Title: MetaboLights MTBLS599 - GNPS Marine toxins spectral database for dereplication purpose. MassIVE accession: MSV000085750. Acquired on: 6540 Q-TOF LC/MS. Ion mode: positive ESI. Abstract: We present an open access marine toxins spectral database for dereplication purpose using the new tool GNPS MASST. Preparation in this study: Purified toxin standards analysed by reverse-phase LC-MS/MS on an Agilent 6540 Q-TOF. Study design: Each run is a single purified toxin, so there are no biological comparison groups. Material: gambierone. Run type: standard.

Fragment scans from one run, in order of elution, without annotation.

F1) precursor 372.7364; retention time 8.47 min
mz,intensity
311.293,233
283.262,279
133.084,196
123.079,150
121.100,160
109.100,263
107.083,132
105.068,156
97.101,165
95.084,390
93.068,146
91.053,248
89.059,999
88.074,138
87.043,209
85.100,246
83.085,338
81.069,420
79.054,223
77.038,251
73.028,201
71.085,452
71.048,228
70.065,186
69.069,428
67.053,439
64.926,197
62.928,414

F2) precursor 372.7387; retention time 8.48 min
mz,intensity
311.293,250
283.262,267
133.085,212
123.079,128
109.100,272
107.084,127
105.069,134
95.084,449
93.069,210
91.054,223
89.059,999
88.074,125
87.043,207
85.100,271
85.064,122
83.085,337
81.069,364
79.053,218
77.038,234
73.028,202
71.085,528
71.048,251
70.065,253
69.070,345
67.053,378
64.926,160
62.928,391
60.081,147

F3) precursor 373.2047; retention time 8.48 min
mz,intensity
311.263,210
283.235,261
184.054,137
133.075,191
123.104,117
109.090,276
107.074,162
105.058,152
97.091,172
95.075,349
93.060,159
91.045,201
89.050,999
88.067,177
87.036,227
85.092,228
83.076,241
81.061,398
79.046,185
77.030,254
73.021,193
71.078,422
71.042,214
70.058,250
69.063,450
67.047,358
64.920,227
62.922,367

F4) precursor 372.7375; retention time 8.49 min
mz,intensity
311.291,206
283.261,275
184.072,141
133.085,224
121.099,149
109.100,241
107.085,135
105.068,127
97.100,162
95.085,398
93.069,192
91.053,227
89.059,999
87.043,294
85.100,179
83.085,300
81.069,385
79.054,247
77.038,229
73.028,175
71.085,427
71.048,257
70.065,220
69.069,431
67.054,421
64.927,174
62.928,410
60.044,124

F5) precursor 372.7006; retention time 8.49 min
mz,intensity
311.261,218
283.234,250
133.072,170
121.088,120
109.089,204
107.073,129
97.091,131
97.054,124
95.075,253
93.059,153
91.044,176
89.050,999
88.066,155
87.035,167
85.092,219
83.076,215
81.061,355
79.046,170
77.030,225
73.020,171
71.078,417
71.041,209
70.058,232
69.062,385
67.047,369
64.920,129
62.922,284
60.039,133

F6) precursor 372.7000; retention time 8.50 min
mz,intensity
311.262,258
309.247,134
283.233,340
133.072,159
121.087,138
109.089,279
97.090,219
95.075,426
93.059,211
91.044,223
89.050,999
88.066,138
87.035,311
85.092,250
83.076,384
81.061,383
79.046,180
77.030,245
73.021,195
72.075,144
71.078,558
71.042,238
70.058,237
69.063,491
67.047,438
64.920,163
62.922,448
60.075,141

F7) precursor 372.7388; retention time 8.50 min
mz,intensity
311.293,242
309.277,130
283.262,325
133.086,208
109.100,194
105.069,127
97.100,161
97.064,133
95.085,367
93.069,203
91.053,229
89.059,999
88.075,158
87.043,281
85.100,224
83.085,289
81.069,402
79.053,218
77.037,230
73.028,220
71.085,535
71.048,264
70.064,311
69.069,424
67.053,371
64.926,215
62.928,532
60.044,201

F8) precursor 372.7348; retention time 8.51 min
mz,intensity
311.292,192
309.277,130
283.261,282
133.086,237
123.080,134
121.099,130
109.100,351
107.084,136
105.068,136
97.100,159
95.085,353
93.068,128
91.054,196
89.059,999
87.043,215
85.100,196
83.084,238
81.069,405
79.054,199
77.038,226
73.028,255
71.085,556
71.048,247
70.065,369
69.069,370
67.053,344
64.926,183
62.928,374

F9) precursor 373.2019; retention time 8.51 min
mz,intensity
311.261,218
309.245,124
283.233,327
133.072,273
121.088,151
109.089,315
107.074,150
105.058,124
95.075,432
93.060,182
91.045,286
89.050,999
88.066,139
87.035,241
85.092,239
83.076,274
81.061,372
79.046,205
77.030,213
73.020,237
71.078,517
71.042,209
70.058,225
69.062,380
67.047,447
64.920,239
62.922,446
60.074,147

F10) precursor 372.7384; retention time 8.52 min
mz,intensity
311.292,249
309.277,132
283.263,326
133.085,210
109.100,266
107.084,160
105.069,144
97.100,204
95.085,449
93.069,181
91.054,223
89.059,999
88.075,117
87.043,232
85.100,278
83.085,289
81.069,364
79.054,150
77.038,198
73.027,219
71.085,518
71.048,225
70.065,305
69.069,527
67.054,408
65.038,125
64.927,195
62.928,472

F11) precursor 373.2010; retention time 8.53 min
mz,intensity
311.263,190
283.234,323
133.072,197
123.067,136
109.090,220
107.074,153
105.058,147
97.090,142
95.075,422
93.059,137
91.044,216
89.050,999
88.066,156
87.035,313
85.092,256
83.076,263
81.062,392
79.046,201
77.030,242
73.021,194
71.078,548
71.041,213
70.059,171
69.063,429
67.047,395
64.920,163
62.922,420
60.039,142

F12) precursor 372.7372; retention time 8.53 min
mz,intensity
311.292,269
309.277,137
283.262,263
133.086,181
121.100,129
109.100,248
107.084,139
97.101,174
95.084,340
93.069,135
91.053,263
89.059,999
88.075,161
87.043,227
85.100,243
83.085,314
81.069,288
79.053,201
77.038,279
73.028,216
71.085,503
71.048,252
70.065,219
69.070,316
67.054,337
65.038,131
64.926,199
62.928,378

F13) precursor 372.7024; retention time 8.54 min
mz,intensity
311.264,306
309.248,119
283.236,328
149.009,117
133.073,253
109.090,254
107.074,135
97.092,136
95.076,380
93.061,171
91.044,157
89.051,999
88.067,158
87.035,209
85.093,208
83.077,239
81.062,398
79.046,159
77.031,204
73.021,257
71.078,479
71.042,204
70.058,279
69.063,337
67.048,329
64.920,141
62.923,459
60.075,149

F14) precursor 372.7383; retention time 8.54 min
mz,intensity
311.292,170
309.276,119
283.261,258
149.021,155
133.085,181
121.099,132
109.100,209
101.060,133
97.101,116
95.085,324
93.069,156
91.053,149
89.059,999
87.043,215
85.100,202
83.084,226
81.069,268
79.054,178
77.038,213
73.028,162
71.085,513
71.048,216
70.064,200
69.069,327
67.053,252
64.926,156
62.928,397
60.044,131

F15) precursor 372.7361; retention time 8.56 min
mz,intensity
311.292,267
283.262,265
184.073,160
149.022,317
133.085,230
109.100,267
107.085,165
97.100,184
95.084,372
93.069,180
91.053,231
89.059,999
88.075,141
87.043,292
85.100,218
83.084,272
81.069,429
79.054,157
77.038,330
73.028,249
71.085,563
71.048,177
70.064,239
69.069,371
67.053,338
64.926,192
62.928,423
60.080,177

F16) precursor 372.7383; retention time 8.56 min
mz,intensity
311.293,270
309.278,138
283.261,280
149.022,302
133.086,212
109.100,197
107.084,170
101.059,157
97.100,195
95.084,453
91.053,201
89.059,999
87.043,248
85.100,230
83.085,223
81.069,355
79.053,180
77.038,262
73.028,193
71.085,493
71.049,216
70.065,255
69.069,328
67.053,296
65.037,154
64.927,179
62.928,471
60.080,183

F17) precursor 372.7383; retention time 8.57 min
mz,intensity
311.293,185
309.276,112
283.261,293
149.022,253
133.085,200
109.099,239
107.083,130
97.100,163
95.084,287
93.069,117
91.053,204
89.059,999
87.042,253
85.100,260
83.085,282
81.069,296
79.053,181
77.037,179
73.028,199
71.085,482
71.048,201
70.064,234
69.069,308
67.053,365
65.038,110
64.927,154
62.928,404
60.081,221

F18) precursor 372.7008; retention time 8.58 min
mz,intensity
311.262,212
283.233,317
149.007,353
133.072,282
109.089,261
107.074,125
97.091,136
95.075,346
93.060,167
91.044,242
89.050,999
88.066,142
87.035,300
85.092,205
83.076,267
81.061,386
79.046,189
77.030,213
73.021,189
71.078,456
71.041,186
70.057,182
69.062,359
67.047,447
65.032,136
64.920,190
62.922,420
60.075,247

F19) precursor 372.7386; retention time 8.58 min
mz,intensity
311.294,185
283.261,344
149.023,265
133.085,270
109.100,219
97.100,139
95.084,402
93.069,146
91.053,243
89.059,999
88.075,181
87.043,286
85.101,193
83.085,237
81.069,380
79.054,181
77.038,209
73.046,139
73.027,168
71.085,457
71.049,195
70.066,256
69.069,349
67.053,357
65.038,147
64.926,184
62.928,394
60.080,367

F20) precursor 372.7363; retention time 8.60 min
mz,intensity
311.293,195
283.262,249
149.022,239
133.085,168
121.099,120
109.099,181
107.085,112
95.085,331
93.069,147
91.053,188
89.059,999
87.043,220
85.101,218
83.085,175
81.069,273
79.053,143
77.037,194
73.046,129
73.028,205
71.085,561
71.049,199
70.064,256
69.069,379
67.053,256
64.926,142
62.928,364
60.080,522
60.044,119

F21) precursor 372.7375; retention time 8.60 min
mz,intensity
311.293,209
283.262,278
149.022,251
133.085,210
121.100,127
109.100,166
107.084,195
97.100,150
95.085,342
91.053,187
89.059,950
87.043,238
85.100,219
83.085,230
81.069,301
79.054,199
77.038,237
73.027,200
71.085,526
71.048,179
70.064,259
69.069,402
67.054,350
65.038,161
64.926,182
62.928,427
60.080,999
60.044,126

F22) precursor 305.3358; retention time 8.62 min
mz,intensity
283.261,207
184.072,90
149.022,123
133.085,193
121.099,95
109.100,118
107.085,93
97.100,113
95.085,236
93.070,124
91.053,138
89.059,745
87.043,240
85.100,129
83.084,237
81.069,183
79.053,117
77.038,170
73.028,172
71.085,420
71.049,128
70.065,184
69.069,253
67.053,228
64.927,109
62.928,271
60.080,999
60.044,94

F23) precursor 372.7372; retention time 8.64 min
mz,intensity
311.293,168
283.261,225
184.073,104
133.086,182
121.100,100
109.100,149
107.084,96
97.101,117
95.085,240
93.069,112
91.053,210
89.059,776
87.043,143
85.100,198
83.085,205
81.069,258
79.053,150
77.038,200
73.045,106
73.028,136
71.085,463
71.048,127
70.064,206
69.069,291
67.053,290
64.926,156
62.928,387
60.080,999

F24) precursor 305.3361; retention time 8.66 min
mz,intensity
283.262,163
184.072,106
133.084,182
123.080,91
109.100,133
97.100,107
95.085,218
93.069,122
91.054,202
89.059,756
88.075,146
87.043,152
85.101,179
83.085,162
81.069,232
79.053,141
77.038,186
73.046,102
73.028,219
71.085,386
71.048,176
70.065,172
69.069,299
67.053,320
64.926,195
62.929,378
60.080,999
60.044,97

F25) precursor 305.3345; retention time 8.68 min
mz,intensity
283.262,204
184.072,160
133.085,246
123.079,113
119.083,104
109.100,207
107.084,130
95.084,253
91.053,304
90.976,105
89.059,988
88.075,149
87.044,226
85.101,185
83.085,172
81.069,228
79.054,185
77.038,259
73.046,144
73.027,137
71.085,381
71.050,141
70.064,319
69.069,253
67.054,315
64.926,202
62.928,484
60.080,999

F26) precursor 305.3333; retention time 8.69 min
mz,intensity
283.261,182
133.085,252
109.100,144
105.069,114
97.099,118
95.084,211
93.069,250
91.054,182
89.059,999
88.075,180
87.043,258
85.100,249
83.085,142
81.069,310
79.053,151
77.038,283
73.045,125
73.027,189
71.085,373
71.049,188
70.064,304
69.069,281
67.054,321
65.038,117
64.926,206
62.929,539
60.080,806
60.044,121

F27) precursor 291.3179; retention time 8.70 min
mz,intensity
283.262,201
184.072,134
133.084,206
109.100,133
107.084,146
97.064,124
95.085,312
93.069,174
91.053,192
89.059,999
87.043,266
85.100,207
83.084,203
81.069,235
80.049,124
79.054,170
77.038,268
73.028,242
71.084,396
71.049,205
70.065,249
69.069,310
67.053,358
65.038,107
64.926,232
62.928,584
60.081,666
60.044,107

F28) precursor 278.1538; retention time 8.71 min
mz,intensity
184.071,156
133.085,203
119.084,98
109.101,142
97.100,115
95.085,251
93.069,162
91.053,146
90.976,101
89.059,999
87.043,218
85.100,170
83.084,161
81.069,269
80.051,125
79.053,177
77.038,279
73.046,133
73.028,145
72.081,94
71.085,389
71.048,148
70.065,259
69.069,231
67.053,276
64.927,233
62.928,555
60.080,362

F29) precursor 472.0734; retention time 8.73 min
mz,intensity
311.292,123
283.261,154
184.072,116
133.085,204
109.099,192
97.100,115
95.085,213
93.069,176
91.053,183
89.059,999
87.043,224
85.101,180
81.069,230
79.053,164
77.037,371
73.064,113
73.046,123
73.028,219
72.082,132
71.085,405
71.050,154
70.065,268
69.069,220
67.053,289
65.037,171
64.927,289
62.928,704
60.080,385

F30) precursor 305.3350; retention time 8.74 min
mz,intensity
283.260,140
184.072,179
139.914,124
133.084,208
109.101,147
107.084,143
95.085,203
93.069,140
91.054,201
90.975,153
89.059,999
88.075,121
87.043,307
85.101,143
83.085,193
81.068,329
79.053,217
77.038,326
73.046,110
73.028,180
71.085,311
71.048,185
70.065,294
69.069,289
67.053,304
64.926,278
62.928,637
60.080,390

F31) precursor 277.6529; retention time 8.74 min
mz,intensity
184.071,137
135.116,93
133.085,175
121.099,108
107.083,129
95.084,271
93.067,98
91.054,230
90.976,110
89.059,999
87.043,279
85.100,155
84.959,97
83.085,140
81.069,287
79.053,233
77.038,294
73.027,197
72.081,105
71.085,326
71.048,225
70.065,217
69.069,270
67.054,289
65.037,176
64.926,251
62.928,557
60.080,293

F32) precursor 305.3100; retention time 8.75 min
mz,intensity
283.238,107
133.074,219
109.091,137
107.075,110
95.077,230
94.056,112
93.062,157
91.046,242
90.969,130
89.052,999
88.067,92
87.036,218
85.093,115
83.078,128
81.062,217
79.047,221
77.032,220
73.040,112
73.022,164
71.079,289
71.043,186
70.059,222
69.064,203
67.048,234
65.032,118
64.921,211
62.923,619
60.075,259

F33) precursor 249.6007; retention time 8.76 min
mz,intensity
133.073,297
115.042,123
109.090,135
97.056,131
95.076,156
93.060,131
91.045,198
90.968,119
89.051,999
88.067,119
87.035,270
85.093,117
84.951,119
83.077,256
81.062,304
79.046,250
77.030,307
73.039,129
73.021,251
71.078,353
71.042,201
70.058,255
69.064,256
67.047,233
65.032,133
64.920,307
62.923,592
60.075,250

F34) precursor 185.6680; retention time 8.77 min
mz,intensity
184.073,113
133.085,228
109.099,116
95.085,135
94.065,90
93.068,121
91.054,256
90.976,120
89.059,999
87.044,163
85.100,115
84.958,214
83.084,139
81.068,243
79.054,187
77.037,266
73.063,113
73.045,94
73.027,148
72.080,94
71.085,297
71.048,94
70.064,288
69.069,206
67.054,217
64.926,283
62.928,773
60.080,254

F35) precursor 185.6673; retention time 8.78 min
mz,intensity
184.071,97
140.916,100
133.085,250
101.058,85
95.084,134
94.065,122
93.067,110
91.053,185
90.975,120
89.059,797
87.044,232
84.959,361
83.085,163
81.068,162
80.053,143
79.054,191
77.038,194
73.028,262
72.080,90
71.085,213
71.048,207
70.065,161
69.068,157
67.053,207
65.038,184
64.927,350
62.928,999
60.080,195

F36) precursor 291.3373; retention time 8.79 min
mz,intensity
283.261,105
214.916,138
133.085,194
121.100,75
109.101,86
95.084,156
93.067,113
91.053,195
90.974,74
89.059,645
87.043,158
85.100,80
84.959,294
83.084,121
81.068,138
80.052,79
79.053,151
77.038,228
73.044,95
73.027,133
71.085,236
71.049,114
70.065,138
69.069,189
67.053,186
64.926,428
62.928,999
60.080,131

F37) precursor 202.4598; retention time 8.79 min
mz,intensity
140.916,208
133.086,168
109.099,83
95.086,128
94.064,71
93.070,96
91.054,225
90.976,82
89.059,641
87.044,187
85.100,94
84.959,366
83.084,79
81.068,142
80.050,85
79.054,223
77.038,207
73.045,99
73.028,131
71.085,262
71.048,125
70.064,235
69.069,121
67.053,176
64.926,463
62.928,999
60.081,109
60.044,107

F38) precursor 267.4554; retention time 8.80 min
mz,intensity
214.916,216
184.072,74
140.916,152
133.085,129
95.085,100
93.069,64
91.053,103
90.975,66
89.059,638
87.043,176
85.101,82
84.959,356
83.084,74
81.068,113
80.052,69
79.054,122
77.038,294
73.028,154
72.079,64
71.085,191
71.048,169
70.064,169
69.069,143
67.053,138
65.038,78
64.926,393
62.928,999
60.080,83

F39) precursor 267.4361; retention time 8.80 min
mz,intensity
214.916,249
140.916,131
133.084,93
109.100,57
105.069,62
96.926,73
95.085,76
93.068,56
91.052,75
89.059,539
87.043,160
84.959,235
81.069,111
80.050,63
79.054,95
77.037,128
73.064,66
73.046,57
73.028,140
71.085,124
71.049,62
70.065,159
69.069,147
67.054,111
65.037,57
64.927,345
62.928,999
60.080,86

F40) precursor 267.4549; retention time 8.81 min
mz,intensity
214.917,277
140.916,139
133.085,118
105.068,63
96.926,60
95.085,70
94.063,58
93.068,67
91.053,82
89.059,463
87.043,155
85.100,63
84.959,277
81.069,67
80.051,90
79.053,86
77.037,150
73.064,69
73.028,101
71.086,110
71.048,69
70.065,130
69.070,137
67.053,103
65.039,60
64.926,498
62.928,999
60.081,84

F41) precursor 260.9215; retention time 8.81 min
mz,intensity
214.916,224
170.926,41
140.916,143
133.084,67
123.080,42
96.926,79
93.068,41
91.053,141
89.059,506
87.043,115
85.100,69
84.959,381
83.085,56
81.069,67
80.053,41
79.054,73
77.037,101
73.027,100
71.084,88
71.048,77
70.064,124
69.069,76
68.049,44
67.053,96
65.039,67
64.926,455
62.928,999
60.080,70

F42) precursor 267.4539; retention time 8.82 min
mz,intensity
214.916,196
184.071,49
170.926,44
140.915,134
133.084,118
121.089,43
96.926,59
95.084,75
93.069,69
91.053,84
89.059,431
87.043,126
84.959,331
83.084,51
81.069,57
80.053,48
79.053,55
77.038,169
73.028,88
71.085,103
71.049,81
70.065,118
69.069,77
67.053,102
65.038,47
64.927,416
62.928,999
60.080,41

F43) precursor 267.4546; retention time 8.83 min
mz,intensity
214.916,244
188.917,40
170.927,43
140.915,107
133.085,105
96.927,52
95.084,62
93.069,54
91.053,104
89.059,318
87.043,90
85.100,47
84.959,242
83.085,57
81.069,52
80.051,47
79.054,62
77.038,109
73.028,95
72.937,45
71.085,106
71.048,80
70.065,98
69.069,72
67.053,106
65.039,49
64.927,401
62.928,999

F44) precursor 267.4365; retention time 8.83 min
mz,intensity
214.916,224
170.925,50
140.915,162
133.085,73
102.066,43
99.042,43
96.926,63
95.084,62
93.067,43
91.054,59
89.059,339
87.043,87
85.100,54
84.959,297
81.068,54
79.054,77
77.038,116
73.028,81
72.936,51
71.085,54
71.048,45
70.065,102
69.068,59
67.054,101
65.038,47
64.926,470
62.928,999
60.080,57

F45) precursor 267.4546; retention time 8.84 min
mz,intensity
214.916,195
170.926,57
140.917,125
133.085,112
105.069,37
96.926,63
96.080,37
95.085,79
93.069,44
91.053,92
89.059,358
87.043,94
84.959,342
81.069,90
79.053,64
77.037,110
73.064,42
73.046,42
73.028,109
72.936,70
71.085,97
71.048,48
70.065,110
69.070,81
67.054,98
65.038,38
64.926,511
62.928,999

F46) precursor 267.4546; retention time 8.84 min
mz,intensity
214.916,283
140.916,134
133.084,75
115.052,43
112.898,40
96.927,47
95.084,50
91.053,59
89.058,317
87.043,102
85.100,39
84.959,290
83.048,48
81.070,62
80.051,47
79.053,61
77.037,125
73.027,112
72.937,55
71.928,47
71.085,70
71.049,43
70.065,57
69.069,75
67.053,69
65.038,85
64.926,373
62.928,999

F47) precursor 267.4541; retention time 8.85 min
mz,intensity
214.916,225
156.888,40
140.915,116
133.085,59
96.927,36
95.084,50
94.064,39
91.054,67
89.059,328
87.043,135
84.959,269
84.082,32
81.068,80
80.051,57
79.053,92
77.037,123
73.027,82
72.936,79
71.928,52
71.085,57
71.049,60
70.064,53
69.069,90
67.054,81
65.038,54
64.926,383
62.928,999
60.080,36

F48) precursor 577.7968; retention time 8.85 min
mz,intensity
344.873,47
214.916,176
156.888,50
140.915,115
133.084,54
113.059,37
96.925,35
95.083,39
93.069,46
91.054,75
89.059,276
87.043,92
85.100,34
84.959,261
81.069,83
79.053,79
77.038,161
73.028,78
72.936,97
71.928,49
71.084,79
71.048,46
70.065,74
69.069,80
67.053,67
64.926,408
62.928,999
60.080,39

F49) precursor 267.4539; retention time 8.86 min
mz,intensity
214.916,157
156.888,50
140.917,131
133.084,82
112.899,38
102.066,37
96.926,39
95.084,38
91.053,100
89.059,342
87.043,130
84.959,289
81.068,57
80.051,50
79.053,42
77.038,123
73.044,37
73.028,120
72.936,55
71.929,39
71.085,59
71.049,71
70.064,65
69.069,61
67.054,79
64.926,465
62.928,999
60.081,40

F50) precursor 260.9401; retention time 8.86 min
mz,intensity
214.916,195
172.861,31
156.888,44
140.916,96
133.086,68
97.099,31
96.925,58
95.085,35
93.069,32
91.054,87
89.059,284
87.043,86
84.959,223
81.069,70
80.051,36
79.054,58
77.038,121
73.028,124
72.936,66
71.929,61
71.084,51
71.048,64
70.064,53
69.069,48
67.054,39
65.038,41
64.926,471
62.928,999

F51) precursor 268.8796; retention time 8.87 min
mz,intensity
214.916,180
156.888,44
140.916,96
133.084,58
121.099,37
101.058,36
96.928,37
91.053,68
89.059,319
87.044,93
84.959,224
83.085,61
81.069,61
80.052,50
79.054,73
77.038,109
73.065,32
73.027,90
72.936,92
71.929,46
71.084,61
70.064,66
69.069,69
67.053,90
67.041,38
65.038,51
64.927,403
62.928,999
